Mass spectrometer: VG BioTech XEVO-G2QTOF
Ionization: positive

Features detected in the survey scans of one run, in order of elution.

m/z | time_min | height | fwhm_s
148.972 | 12.80 | 4.6e2 | 2
308.890 | 12.80 | 4.3e2 | 1
271.898 | 12.81 | 4.0e2 | 1
145.932 | 12.81 | 3.9e2 | 2
289.893 | 12.81 | 3.4e2 | 1
176.955 | 12.81 | 4.7e2 | 2
577.520 | 12.81 | 6.9e2 | 2
125.968 | 12.81 | 6.4e2 | 2
341.903 | 12.81 | 5.0e2 | 3
282.913 | 12.81 | 4.6e2 | 1
180.967 | 12.81 | 3.9e2 | 2
306.895 | 12.81 | 5.0e2 | 2
81.521 | 12.81 | 5.0e2 | 2
576.506 | 12.81 | 4.9e2 | 1
138.972 | 12.81 | 3.7e2 | 2
168.002 | 12.82 | 5.5e2 | 1
300.896 | 12.82 | 3.4e2 | 1
138.986 | 12.82 | 4.4e2 | 1
299.892 | 12.82 | 7.2e2 | 2
108.962 | 12.82 | 4.8e2 | 4
313.903 | 12.82 | 4.5e2 | 1
91.008 | 12.82 | 7.6e2 | 1
91.496 | 12.82 | 4.1e2 | 2
183.990 | 12.83 | 4.5e2 | 1
171.990 | 12.83 | 8.1e2 | 1
130.009 | 12.83 | 7.9e2 | 5
270.888 | 12.83 | 3.8e2 | 1
200.972 | 12.83 | 3.7e2 | 1
271.896 | 12.83 | 4.6e2 | 1
575.498 | 12.84 | 5.8e2 | 2
92.006 | 12.84 | 3.6e2 | 1
299.899 | 12.84 | 3.5e2 | 1
284.917 | 12.84 | 3.9e2 | 1
108.025 | 12.84 | 3.9e2 | 1
187.987 | 12.84 | 3.6e2 | 1
300.893 | 12.84 | 5.5e2 | 1
138.975 | 12.84 | 4.8e2 | 1
90.006 | 12.84 | 5.5e2 | 1
138.991 | 12.84 | 3.8e2 | 1
140.954 | 12.84 | 5.1e2 | 1
183.968 | 12.85 | 4.8e2 | 1
180.990 | 12.85 | 3.7e2 | 3
256.921 | 12.85 | 3.4e2 | 1
142.994 | 12.85 | 5.2e2 | 1
127.972 | 12.86 | 4.0e2 | 1
224.990 | 12.86 | 5.0e2 | 1
300.905 | 12.86 | 4.3e2 | 2
242.884 | 12.87 | 3.4e2 | 1
146.980 | 12.87 | 6.0e2 | 3
275.895 | 12.87 | 4.4e2 | 1
287.889 | 12.87 | 4.1e2 | 2
109.525 | 12.87 | 3.8e2 | 1
155.969 | 12.87 | 3.6e2 | 3
224.993 | 12.87 | 3.7e2 | 1
174.954 | 12.87 | 3.7e2 | 2
91.498 | 12.87 | 3.4e2 | 0
304.892 | 12.87 | 4.9e2 | 3
274.864 | 12.87 | 3.8e2 | 0
114.017 | 12.88 | 4.0e2 | 1
313.908 | 12.88 | 3.8e2 | 1
254.914 | 12.88 | 6.3e2 | 1
167.999 | 12.88 | 4.7e2 | 1
88.510 | 12.88 | 6.2e2 | 2
99.511 | 12.88 | 5.2e2 | 1
304.886 | 12.88 | 4.9e2 | 1
155.991 | 12.89 | 4.5e2 | 1
259.886 | 12.89 | 3.8e2 | 1
131.970 | 12.89 | 4.7e2 | 2
145.932 | 12.89 | 6.4e2 | 1
146.975 | 12.89 | 5.0e2 | 2
227.985 | 12.89 | 4.3e2 | 3
140.964 | 12.89 | 4.1e2 | 3
256.891 | 12.89 | 3.9e2 | 1
180.992 | 12.89 | 7.7e2 | 4
201.008 | 12.89 | 3.4e2 | 1
128.971 | 12.89 | 7.9e2 | 1
111.971 | 12.89 | 4.4e2 | 1
453.786 | 12.89 | 4.2e2 | 1
138.995 | 12.90 | 6.6e2 | 3
148.972 | 12.90 | 4.4e2 | 1
200.973 | 12.90 | 3.7e2 | 2
301.888 | 12.90 | 3.9e2 | 1
174.957 | 12.90 | 4.7e2 | 1
169.998 | 12.90 | 3.7e2 | 1
152.996 | 12.90 | 3.4e2 | 3
299.912 | 12.91 | 4.0e2 | 2
200.996 | 12.91 | 3.8e2 | 2
153.012 | 12.91 | 7.2e2 | 5
275.890 | 12.91 | 6.2e2 | 1
145.985 | 12.91 | 4.8e2 | 1
280.912 | 12.91 | 3.7e2 | 1
270.888 | 12.91 | 7.2e2 | 4
131.931 | 12.91 | 5.4e2 | 2
167.982 | 12.91 | 4.1e2 | 2
287.890 | 12.91 | 4.2e2 | 1
196.997 | 12.91 | 3.8e2 | 1
91.501 | 12.91 | 3.5e2 | 1
155.991 | 12.91 | 4.6e2 | 1
293.855 | 12.91 | 3.9e2 | 1
129.953 | 12.92 | 3.5e2 | 8
169.998 | 12.92 | 4.4e2 | 0
113.019 | 12.92 | 3.9e2 | 3
125.968 | 12.92 | 3.7e2 | 2
171.152 | 12.92 | 3.6e2 | 1
255.916 | 12.92 | 6.1e2 | 2
342.811 | 12.92 | 3.7e2 | 2
275.863 | 12.92 | 3.6e2 | 1
301.886 | 12.92 | 3.4e2 | 1
187.959 | 12.93 | 8.2e2 | 3
425.764 | 12.93 | 6.5e2 | 1
312.810 | 12.93 | 4.0e2 | 1
313.814 | 12.93 | 7.0e2 | 2
153.984 | 12.93 | 6.3e2 | 1
245.854 | 12.93 | 5.5e2 | 2
358.810 | 12.93 | 4.1e2 | 2
299.893 | 12.93 | 3.4e2 | 2
212.882 | 12.93 | 4.7e2 | 3
203.972 | 12.93 | 6.1e2 | 1
166.983 | 12.93 | 4.2e2 | 1
160.952 | 12.93 | 3.8e2 | 2
403.812 | 12.93 | 3.4e2 | 2
217.861 | 12.93 | 5.1e2 | 3
124.957 | 12.93 | 4.8e2 | 3
230.893 | 12.94 | 3.6e2 | 2
144.985 | 12.94 | 3.4e2 | 1
280.916 | 12.94 | 6.7e2 | 2
139.470 | 12.94 | 5.7e2 | 2
167.984 | 12.94 | 4.7e2 | 2
138.997 | 12.94 | 4.0e2 | 1
152.997 | 12.94 | 3.5e2 | 3
153.980 | 12.94 | 4.1e2 | 1
197.934 | 12.94 | 3.8e2 | 2
396.740 | 12.94 | 3.5e2 | 1
270.888 | 12.94 | 7.4e2 | 1
138.993 | 12.94 | 4.9e2 | 2
130.008 | 12.94 | 4.6e2 | 1
391.787 | 12.94 | 4.0e2 | 1
315.884 | 12.94 | 3.7e2 | 4
99.014 | 12.95 | 3.8e2 | 2
259.886 | 12.95 | 6.2e2 | 2
301.891 | 12.95 | 4.3e2 | 1
111.521 | 12.95 | 6.2e2 | 1
127.972 | 12.95 | 4.0e2 | 1
370.833 | 12.95 | 6.6e2 | 1
160.966 | 12.95 | 4.2e2 | 3
214.892 | 12.95 | 3.7e2 | 2
125.966 | 12.95 | 5.7e2 | 2
187.959 | 12.96 | 8.2e2 | 9
127.968 | 12.96 | 5.1e2 | 7
111.973 | 12.96 | 3.7e2 | 1
114.969 | 12.96 | 8.0e2 | 2
149.990 | 12.96 | 5.4e2 | 1
227.984 | 12.96 | 4.4e2 | 1
146.974 | 12.96 | 5.8e2 | 2
170.972 | 12.96 | 5.4e2 | 1
299.892 | 12.96 | 3.3e2 | 1
271.892 | 12.96 | 4.3e2 | 1
358.812 | 12.96 | 4.8e2 | 3
130.010 | 12.96 | 4.2e2 | 1
141.983 | 12.96 | 6.4e2 | 4
181.988 | 12.96 | 3.7e2 | 1
253.912 | 12.97 | 7.3e2 | 1
494.810 | 12.97 | 7.2e2 | 1
239.888 | 12.97 | 6.2e2 | 2
206.427 | 12.97 | 3.4e2 | 1
201.008 | 12.97 | 5.7e2 | 5
287.890 | 12.97 | 5.0e2 | 1
223.989 | 12.97 | 4.8e2 | 4
153.984 | 12.97 | 4.6e2 | 2
155.975 | 12.97 | 4.0e2 | 1
168.001 | 12.97 | 3.8e2 | 1
270.888 | 12.97 | 7.7e2 | 3
260.872 | 12.97 | 4.6e2 | 1
88.510 | 12.97 | 4.4e2 | 2
178.991 | 12.97 | 4.3e2 | 2
145.985 | 12.97 | 4.3e2 | 5
259.890 | 12.97 | 5.3e2 | 2
299.910 | 12.98 | 4.8e2 | 1
125.472 | 12.98 | 3.5e2 | 3
281.386 | 13.00 | 5.6e2 | 6
172.997 | 13.00 | 5.1e2 | 6
299.916 | 13.00 | 4.7e2 | 3
99.513 | 13.00 | 4.2e2 | 2
146.974 | 13.00 | 6.4e2 | 4
259.893 | 13.01 | 7.9e2 | 0
138.996 | 13.01 | 5.5e2 | 2
263.867 | 13.01 | 3.8e2 | 2
246.861 | 13.01 | 3.7e2 | 2
195.995 | 13.01 | 6.3e2 | 6
254.917 | 13.01 | 3.5e2 | 1
89.941 | 13.01 | 3.4e2 | 3
127.455 | 13.01 | 5.6e2 | 2
200.994 | 13.01 | 5.2e2 | 2
227.987 | 13.01 | 4.6e2 | 1
148.473 | 13.01 | 7.5e2 | 3
158.002 | 13.01 | 5.1e2 | 2
228.931 | 13.01 | 4.7e2 | 3
89.495 | 13.01 | 4.5e2 | 1
282.913 | 13.02 | 7.3e2 | 2
208.421 | 13.02 | 6.9e2 | 4
97.962 | 13.02 | 5.4e2 | 1
256.891 | 13.02 | 4.2e2 | 4
111.970 | 13.02 | 6.4e2 | 6
206.937 | 13.02 | 3.9e2 | 1
115.965 | 13.02 | 4.0e2 | 6
262.861 | 13.02 | 6.1e2 | 1
90.503 | 13.02 | 3.9e2 | 1
259.887 | 13.02 | 7.2e2 | 1
263.865 | 13.02 | 4.3e2 | 1
228.935 | 13.02 | 4.1e2 | 3
246.863 | 13.03 | 6.0e2 | 2
91.505 | 13.03 | 3.7e2 | 4
301.890 | 13.03 | 4.1e2 | 1
134.478 | 13.03 | 3.9e2 | 2
152.997 | 13.03 | 3.7e2 | 2
148.975 | 13.03 | 3.4e2 | 4
227.984 | 13.03 | 4.4e2 | 1
256.896 | 13.03 | 4.8e2 | 2
138.994 | 13.03 | 4.6e2 | 1
148.964 | 13.03 | 3.7e2 | 0
299.912 | 13.04 | 4.2e2 | 2
270.883 | 13.04 | 3.9e2 | 1
143.963 | 13.04 | 4.3e2 | 1
68.994 | 13.04 | 3.9e2 | 2
259.891 | 13.05 | 5.7e2 | 3
143.957 | 13.05 | 5.2e2 | 1
270.888 | 13.05 | 4.3e2 | 2
139.988 | 13.05 | 6.8e2 | 1
208.420 | 13.05 | 4.4e2 | 1
148.976 | 13.05 | 4.4e2 | 1
137.964 | 13.05 | 3.6e2 | 1
127.458 | 13.06 | 7.5e2 | 1
114.964 | 13.06 | 4.1e2 | 1
99.014 | 13.06 | 4.0e2 | 1
126.958 | 13.06 | 5.8e2 | 3
246.863 | 13.06 | 5.5e2 | 3
301.891 | 13.06 | 5.3e2 | 2
140.996 | 13.06 | 4.6e2 | 5
155.995 | 13.06 | 3.5e2 | 1
160.965 | 13.06 | 5.3e2 | 3
138.992 | 13.06 | 5.0e2 | 1
281.384 | 13.07 | 5.8e2 | 1
172.995 | 13.07 | 4.6e2 | 2
260.870 | 13.07 | 4.1e2 | 1
223.988 | 13.07 | 3.7e2 | 1
304.891 | 13.07 | 8.1e2 | 4
143.962 | 13.07 | 7.4e2 | 2
276.894 | 13.07 | 6.3e2 | 1
160.961 | 13.07 | 3.6e2 | 1
259.888 | 13.08 | 4.8e2 | 1
146.974 | 13.09 | 7.0e2 | 1
195.996 | 13.09 | 4.6e2 | 1
153.011 | 13.09 | 4.5e2 | 1
242.885 | 13.09 | 4.2e2 | 1
129.955 | 13.09 | 4.3e2 | 1
111.524 | 13.09 | 4.3e2 | 1
170.470 | 13.09 | 4.0e2 | 1
208.421 | 13.09 | 4.2e2 | 0
304.883 | 13.09 | 4.1e2 | 1
256.893 | 13.09 | 3.8e2 | 1
262.858 | 13.09 | 7.0e2 | 8
183.991 | 13.09 | 4.9e2 | 1
246.865 | 13.10 | 4.5e2 | 2
127.969 | 13.10 | 3.4e2 | 1
208.421 | 13.10 | 4.3e2 | 1
131.965 | 13.10 | 4.1e2 | 1
494.815 | 13.11 | 5.4e2 | 1
260.873 | 13.11 | 3.4e2 | 0
158.004 | 13.11 | 5.9e2 | 2
115.967 | 13.11 | 3.6e2 | 2
110.519 | 13.11 | 3.5e2 | 1
126.957 | 13.12 | 4.1e2 | 4
471.796 | 13.12 | 3.4e2 | 1
89.940 | 13.12 | 3.9e2 | 2
131.930 | 13.12 | 5.8e2 | 1
139.988 | 13.12 | 4.4e2 | 2
256.892 | 13.12 | 3.6e2 | 1
184.983 | 13.13 | 6.3e2 | 1
494.810 | 13.13 | 4.1e2 | 2
115.965 | 13.13 | 3.8e2 | 3
90.507 | 13.13 | 5.4e2 | 1
145.959 | 13.13 | 3.4e2 | 1
126.972 | 13.14 | 5.0e2 | 5
141.985 | 13.14 | 4.1e2 | 0
141.939 | 13.14 | 3.5e2 | 1
186.983 | 13.14 | 4.5e2 | 3
90.008 | 13.14 | 4.5e2 | 1
127.969 | 13.15 | 3.4e2 | 2
408.783 | 13.15 | 4.9e2 | 1
236.939 | 13.15 | 4.1e2 | 2
276.896 | 13.16 | 6.4e2 | 1
126.957 | 13.16 | 4.5e2 | 5
125.964 | 13.16 | 3.9e2 | 1
263.867 | 13.16 | 4.4e2 | 1
246.864 | 13.16 | 3.5e2 | 1
241.884 | 13.17 | 7.8e2 | 7
304.889 | 13.17 | 5.1e2 | 2
184.963 | 13.17 | 6.6e2 | 5
182.964 | 13.18 | 7.0e2 | 1
408.786 | 13.18 | 5.2e2 | 3
471.795 | 13.18 | 3.6e2 | 1
158.003 | 13.19 | 4.3e2 | 5
235.869 | 13.19 | 3.4e2 | 2
287.891 | 13.19 | 5.4e2 | 1
131.969 | 13.19 | 4.6e2 | 1
131.931 | 13.19 | 3.5e2 | 2
281.387 | 13.19 | 3.4e2 | 1
90.509 | 13.20 | 5.8e2 | 1
111.970 | 13.20 | 4.2e2 | 2
186.983 | 13.20 | 5.1e2 | 2
206.433 | 13.20 | 4.1e2 | 0
408.791 | 13.21 | 4.7e2 | 1
131.971 | 13.21 | 4.3e2 | 1
129.953 | 13.21 | 3.4e2 | 1
275.892 | 13.21 | 4.8e2 | 1
160.964 | 13.21 | 4.1e2 | 1
107.950 | 13.21 | 3.4e2 | 1
263.865 | 13.22 | 5.9e2 | 5
236.941 | 13.22 | 3.9e2 | 3
276.896 | 13.23 | 5.2e2 | 5
453.785 | 13.23 | 3.9e2 | 1
187.963 | 13.23 | 4.6e2 | 1
408.797 | 13.23 | 4.0e2 | 1
111.986 | 13.24 | 4.6e2 | 4
180.992 | 13.24 | 3.7e2 | 1
236.938 | 13.24 | 3.4e2 | 3
301.891 | 13.25 | 3.6e2 | 1
90.008 | 13.25 | 3.8e2 | 1
111.969 | 13.25 | 3.4e2 | 2
114.971 | 13.25 | 8.2e2 | 7
408.788 | 13.26 | 5.9e2 | 2
183.989 | 13.26 | 3.4e2 | 2
147.971 | 13.26 | 4.6e2 | 1
89.940 | 13.26 | 3.8e2 | 2
140.996 | 13.27 | 4.0e2 | 0
235.871 | 13.27 | 3.8e2 | 3
182.959 | 13.27 | 6.5e2 | 1
187.961 | 13.27 | 4.5e2 | 2
262.859 | 13.27 | 4.8e2 | 2
453.785 | 13.27 | 4.6e2 | 5
171.147 | 13.28 | 3.6e2 | 0
276.890 | 13.28 | 3.7e2 | 1
131.969 | 13.29 | 4.0e2 | 2
137.989 | 13.29 | 4.0e2 | 1
241.884 | 13.29 | 5.1e2 | 2
158.005 | 13.30 | 5.5e2 | 1
263.863 | 13.30 | 4.0e2 | 1
187.958 | 13.30 | 4.6e2 | 2
111.985 | 13.30 | 3.8e2 | 3
140.964 | 13.30 | 3.4e2 | 1
184.963 | 13.31 | 4.3e2 | 1
262.857 | 13.31 | 4.2e2 | 1
263.868 | 13.31 | 4.6e2 | 1
187.960 | 13.31 | 4.1e2 | 3
276.895 | 13.31 | 3.8e2 | 2
128.972 | 13.31 | 3.5e2 | 3
182.964 | 13.32 | 6.7e2 | 4
182.962 | 13.32 | 6.0e2 | 6
142.956 | 13.32 | 4.7e2 | 1
235.873 | 13.32 | 4.1e2 | 1
276.899 | 13.32 | 5.5e2 | 2
145.956 | 13.33 | 4.9e2 | 3
263.862 | 13.33 | 3.9e2 | 1
275.891 | 13.33 | 4.3e2 | 1
146.937 | 13.33 | 3.6e2 | 0
408.787 | 13.33 | 3.9e2 | 3
154.967 | 13.33 | 5.9e2 | 2
453.788 | 13.34 | 3.7e2 | 1
184.961 | 13.35 | 3.7e2 | 4
131.969 | 13.35 | 3.6e2 | 1
171.994 | 13.35 | 6.1e2 | 3
186.982 | 13.35 | 3.8e2 | 3
263.865 | 13.36 | 4.5e2 | 2
241.884 | 13.37 | 5.3e2 | 1
158.004 | 13.37 | 3.4e2 | 2
235.869 | 13.37 | 3.6e2 | 1
184.959 | 13.38 | 4.3e2 | 1
303.889 | 13.38 | 4.1e2 | 1
159.960 | 13.38 | 5.1e2 | 1
139.988 | 13.38 | 3.6e2 | 1
158.002 | 13.38 | 4.0e2 | 3
187.958 | 13.39 | 4.4e2 | 1
303.880 | 13.39 | 4.4e2 | 0
154.967 | 13.39 | 5.1e2 | 1
182.962 | 13.39 | 5.2e2 | 1
453.787 | 13.39 | 3.7e2 | 1
114.971 | 13.40 | 5.3e2 | 2
140.997 | 13.40 | 3.7e2 | 1
182.964 | 13.41 | 5.8e2 | 2
241.889 | 13.41 | 3.9e2 | 1
263.867 | 13.42 | 5.1e2 | 1
241.883 | 13.42 | 5.0e2 | 1
154.992 | 13.43 | 4.2e2 | 3
114.972 | 13.44 | 5.4e2 | 2
235.872 | 13.44 | 3.8e2 | 2
146.937 | 13.44 | 4.0e2 | 2
263.862 | 13.44 | 3.5e2 | 2
241.890 | 13.45 | 4.3e2 | 1
241.886 | 13.45 | 4.1e2 | 1
262.856 | 13.45 | 4.1e2 | 1
